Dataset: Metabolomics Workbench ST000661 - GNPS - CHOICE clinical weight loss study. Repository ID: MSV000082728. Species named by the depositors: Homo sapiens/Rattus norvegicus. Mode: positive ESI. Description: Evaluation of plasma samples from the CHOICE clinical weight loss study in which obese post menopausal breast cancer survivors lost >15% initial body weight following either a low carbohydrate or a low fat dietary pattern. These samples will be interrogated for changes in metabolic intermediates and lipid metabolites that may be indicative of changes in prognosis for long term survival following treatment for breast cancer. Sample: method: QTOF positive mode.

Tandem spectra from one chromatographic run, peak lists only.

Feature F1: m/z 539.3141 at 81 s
71.075:1 104.109:6 104.120:2 184.074:3 240.124:1 319.193:8 337.274:5 399.157:1 455.186:7 455.195:2 502.331:27 509.781:7 537.616:4 539.316:100

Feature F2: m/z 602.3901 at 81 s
104.109:4 184.074:12 526.326:6 544.341:100 602.389:7

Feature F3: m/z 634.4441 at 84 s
71.087:1 85.102:1 89.062:2 104.107:1 133.087:3 147.082:1 165.092:1 177.113:2 184.074:1 221.137:1 247.204:2 265.166:1 273.220:1 279.154:1 285.151:1 291.232:5 299.144:2 300.146:1 335.174:1 335.259:2 423.317:1 430.167:1 491.283:2 517.237:1 518.238:1 558.284:1 573.261:1 573.426:1 574.265:4 575.233:2 603.748:1 617.430:17 632.267:1 632.424:1 632.546:1 634.452:100

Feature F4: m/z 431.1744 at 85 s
83.053:1 97.004:1 116.968:11 134.978:2 147.117:2 149.041:1 152.985:1 193.063:1 195.036:30 205.039:1 215.143:2 223.051:11 237.083:43 237.108:2 243.021:4 243.175:2 271.205:3 279.113:6 297.128:2 319.048:5 327.048:1 335.177:4 375.110:16 375.143:2 431.174:100

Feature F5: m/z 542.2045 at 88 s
83.050:1 104.108:2 146.983:1 147.021:1 147.116:2 159.081:1 161.998:2 208.038:1 213.164:1 215.143:3 223.051:6 223.072:1 241.069:1 243.170:1 271.205:3 271.214:1 279.114:2 297.126:2 308.010:2 335.191:4 336.048:1 337.286:1 353.185:1 353.200:1 354.049:3 402.056:1 430.079:6 440.099:1 458.114:1 483.249:17 483.279:1 486.150:10 542.208:100

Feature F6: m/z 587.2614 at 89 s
195.034:6 393.036:17 542.204:100 587.267:74

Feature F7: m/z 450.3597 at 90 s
69.084:2 81.071:4 85.036:1 95.087:4 195.038:6 349.168:24 450.360:100

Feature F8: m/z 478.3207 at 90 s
121.102:4 155.009:5 198.052:5 263.240:5 306.279:10 306.287:7 336.205:3 337.273:100 337.295:8 418.156:3 450.201:9 460.282:39 476.789:7 476.812:2

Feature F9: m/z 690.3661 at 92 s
184.073:35 478.328:3 496.340:100 690.370:20

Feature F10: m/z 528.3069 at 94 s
60.090:2 107.088:2 184.076:8 313.246:12 356.289:3 383.134:6 387.295:37 427.014:2 487.015:8 510.286:19 528.314:100

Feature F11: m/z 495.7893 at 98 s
125.001:6 163.008:4 166.062:4 184.073:100 258.109:7 258.128:3 313.279:12 459.385:11 478.331:87

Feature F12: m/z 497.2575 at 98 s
86.099:5 104.108:22 105.112:6 125.000:9 166.062:2 184.074:100 185.076:29 258.111:2 314.279:6 420.258:2 478.329:5 479.332:44

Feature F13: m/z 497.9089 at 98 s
86.099:7 104.108:24 105.112:5 125.001:10 184.073:100 185.075:29 258.108:4 314.278:7 420.263:3 479.332:41 495.757:5 497.904:3

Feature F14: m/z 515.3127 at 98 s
86.098:2 104.108:13 118.922:2 125.002:1 136.931:2 162.946:4 184.075:3 192.958:1 203.042:1 222.025:1 240.100:2 242.925:1 260.921:1 272.933:1 286.941:1 290.936:1 295.190:1 295.206:2 313.277:5 316.957:4 359.184:1 375.161:1 419.191:4 419.257:1 431.189:5 449.233:1 475.210:3 476.773:1 476.792:1 478.264:5 478.329:20 485.779:4 496.349:1 511.147:1 513.689:2 515.314:100

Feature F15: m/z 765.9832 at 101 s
104.109:4 313.274:3 459.250:34 478.336:6 496.337:17 518.321:100 765.988:53

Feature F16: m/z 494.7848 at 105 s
72.085:2 104.108:10 184.073:78 283.119:18 285.189:5 416.359:100 431.186:23 434.371:6 435.167:28 440.364:11 449.194:12 458.374:12 463.765:23 476.373:18 476.411:65 477.400:24 478.338:24 479.335:24 494.790:42

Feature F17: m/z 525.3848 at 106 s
86.100:7 104.107:33 105.110:9 125.000:13 166.060:6 184.072:100 185.077:95 186.078:63 187.079:15 342.297:6 466.246:10 507.354:67

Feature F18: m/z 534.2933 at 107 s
104.113:18 184.079:1 475.228:28 478.261:4 478.284:2 493.178:6 534.292:100

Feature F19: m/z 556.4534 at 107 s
104.105:4 125.112:2 129.057:5 133.102:5 147.116:3 185.074:2 223.170:3 263.237:8 319.268:3 371.228:9 373.305:5 379.290:2 389.305:5 391.356:8 405.374:2 415.285:9 485.387:3 485.400:7 496.237:4 497.266:4 497.321:12 497.363:9 498.351:44 503.413:51 521.420:100 539.431:48 556.449:23

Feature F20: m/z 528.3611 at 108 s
95.085:1 104.109:12 124.999:6 131.007:3 161.018:4 162.948:2 166.067:3 184.075:33 289.276:1 324.919:2 339.288:9 425.264:2 425.279:2 425.298:2 427.012:2 427.025:5 431.182:2 445.263:4 469.290:51 478.330:3 498.792:3 504.347:12 522.355:2 526.685:3 528.366:100

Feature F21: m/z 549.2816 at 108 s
59.065:15 59.069:4 184.071:13 195.035:2 493.224:5 549.289:100

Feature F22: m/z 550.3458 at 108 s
59.066:8 86.101:1 117.007:2 124.998:6 166.062:2 184.074:30 229.007:3 435.175:4 550.352:100

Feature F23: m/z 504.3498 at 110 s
86.099:4 445.269:8 485.293:17 486.288:8 504.348:100

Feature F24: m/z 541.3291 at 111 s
86.105:4 104.112:12 163.017:4 184.077:11 219.175:5 240.102:14 339.293:2 457.215:3 504.357:25 511.786:5 541.334:100

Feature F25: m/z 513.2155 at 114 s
232.984:12 250.988:4 319.193:10 457.152:100 513.222:84

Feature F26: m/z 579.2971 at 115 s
59.062:4 59.067:1 59.072:1 83.051:1 104.106:1 163.015:2 259.011:2 273.102:1 279.018:6 279.114:2 335.177:3 335.195:1 337.199:1 342.987:1 355.210:8 355.225:3 385.228:2 391.006:7 411.047:3 435.172:2 437.172:2 457.200:1 458.192:1 458.208:1 465.178:3 467.032:2 518.258:2 519.157:1 519.200:2 519.237:6 519.267:6 521.243:2 523.108:6 549.163:4 577.329:2 579.298:100

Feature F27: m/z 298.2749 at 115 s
98.977:5 155.059:7 256.967:50 298.279:100

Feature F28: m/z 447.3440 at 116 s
59.063:3 116.967:11 116.980:6 195.036:100 253.088:6 253.098:20 411.323:16 429.325:37

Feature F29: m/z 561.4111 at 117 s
104.108:2 161.993:1 165.039:3 308.080:4 308.099:2 309.097:3 309.125:4 325.212:2 355.054:6 501.182:3 502.250:22 543.301:4 561.414:100

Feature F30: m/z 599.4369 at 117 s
104.111:4 219.178:6 319.002:4 319.194:100 337.207:7 510.361:5 526.288:3 581.359:16 599.437:70
